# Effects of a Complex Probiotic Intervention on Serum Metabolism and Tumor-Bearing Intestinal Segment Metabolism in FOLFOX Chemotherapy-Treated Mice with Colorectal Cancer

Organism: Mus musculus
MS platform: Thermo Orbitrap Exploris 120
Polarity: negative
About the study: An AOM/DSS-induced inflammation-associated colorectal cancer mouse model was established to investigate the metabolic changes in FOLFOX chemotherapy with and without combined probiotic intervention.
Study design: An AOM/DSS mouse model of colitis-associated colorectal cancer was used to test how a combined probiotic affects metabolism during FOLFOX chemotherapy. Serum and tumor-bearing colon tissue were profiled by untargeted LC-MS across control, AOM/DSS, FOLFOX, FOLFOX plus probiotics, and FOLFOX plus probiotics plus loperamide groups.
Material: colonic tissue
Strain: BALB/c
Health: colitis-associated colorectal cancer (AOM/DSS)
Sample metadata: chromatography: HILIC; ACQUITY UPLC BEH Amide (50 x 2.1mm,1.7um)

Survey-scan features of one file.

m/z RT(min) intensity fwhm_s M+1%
1000.474 1.98 2.4e5 3 -
534.279 1.98 2.3e5 3 -
188.056 1.98 2.2e5 9 -
277.023 1.98 2.0e5 8 -
133.031 1.98 1.5e5 10 -
526.349 1.99 1.5e6 3 21
330.202 1.99 7.8e5 6 23
379.085 1.99 7.1e5 10 -
129.019 1.99 6.6e5 3 -
891.579 1.99 4.7e5 2 -
393.198 1.99 3.9e5 5 -
210.037 1.99 3.1e5 7 -
537.254 1.99 2.6e5 4 -
889.567 1.99 2.4e5 5 -
332.037 1.99 2.2e5 12 -
289.036 1.99 1.9e5 12 -
239.076 1.99 1.8e5 11 -
590.330 2.00 7.1e5 3 -
380.140 2.00 3.6e5 3 -
974.458 2.00 3.0e5 3 -
474.074 2.00 2.8e5 12 -
360.110 2.00 2.6e5 8 -
549.291 2.00 2.3e5 3 -
361.124 2.00 2.0e5 5 -
114.019 2.00 1.8e5 33 -
289.067 2.00 1.6e5 6 -
400.190 2.00 1.6e5 3 -
392.032 2.02 1.1e6 8 16
424.245 2.02 8.4e5 3 -
501.293 2.02 8.0e5 3 -
523.275 2.02 7.2e5 3 -
560.273 2.02 5.2e5 3 -
118.041 2.02 5.2e5 50 -
497.310 2.02 4.7e5 4 42
542.344 2.02 4.5e5 3 -
539.248 2.02 3.7e5 4 -
550.311 2.02 3.5e5 3 -
325.201 2.02 3.4e5 3 -
623.269 2.02 3.2e5 3 -
98.029 2.02 2.9e5 11 -
520.300 2.02 2.9e5 3 -
171.014 2.02 2.6e5 7 -
287.062 2.02 1.9e5 3 -
766.536 2.02 1.7e5 19 -
365.014 2.02 1.5e5 7 -
111.020 2.03 2.0e6 4 -
424.282 2.03 1.5e6 3 -
418.109 2.03 9.2e5 3 -
347.035 2.03 4.8e5 3 -
247.013 2.03 3.7e5 10 -
240.098 2.03 3.5e5 9 -
307.042 2.03 3.4e5 3 -
98.020 2.03 2.7e5 5 -
303.093 2.03 2.3e5 7 -
493.303 2.03 1.9e5 5 -
197.056 2.03 1.8e5 7 -
435.208 2.03 1.8e5 3 -
98.028 2.03 1.8e5 17 -
148.040 2.03 1.8e5 8 -
675.359 2.03 1.6e5 3 -
559.312 2.03 1.6e5 3 -
276.072 2.03 1.6e5 5 -
620.130 2.03 1.5e5 7 -
407.279 2.04 2.1e6 7 28
156.990 2.04 1.2e6 7 -
485.090 2.04 8.7e5 9 21
134.894 2.04 7.9e5 14 -
395.032 2.04 5.8e5 19 -
188.035 2.04 3.3e5 6 -
136.891 2.04 2.6e5 18 -
98.020 2.04 2.4e5 8 -
95.025 2.04 2.1e5 33 -
346.044 2.04 2.1e5 14 -
231.035 2.04 2.1e5 11 -
144.045 2.04 2.0e5 3 -
239.987 2.04 1.9e5 3 -
323.072 2.04 1.9e5 29 -
174.001 2.04 1.7e5 9 -
470.275 2.04 1.7e5 6 -
792.576 2.04 1.5e5 7 -
217.002 2.05 1.2e6 6 -
201.025 2.05 1.1e6 6 -
410.266 2.05 9.9e5 3 -
349.075 2.05 6.0e5 7 -
109.040 2.05 5.2e5 8 -
365.049 2.05 4.0e5 8 -
98.021 2.05 2.5e5 11 -
171.040 2.05 2.1e5 18 -
325.032 2.05 2.1e5 9 -
131.071 2.05 2.0e5 3 -
180.027 2.05 2.0e5 4 -
203.022 2.05 1.7e5 4 -
228.009 2.05 1.6e5 14 -
341.004 2.05 1.5e5 7 -
352.050 2.06 1.0e6 9 18
598.370 2.06 1.0e6 3 29
129.019 2.06 9.9e5 7 -
368.023 2.06 5.8e5 9 -
174.016 2.06 3.6e5 3 -
184.061 2.06 3.5e5 4 -
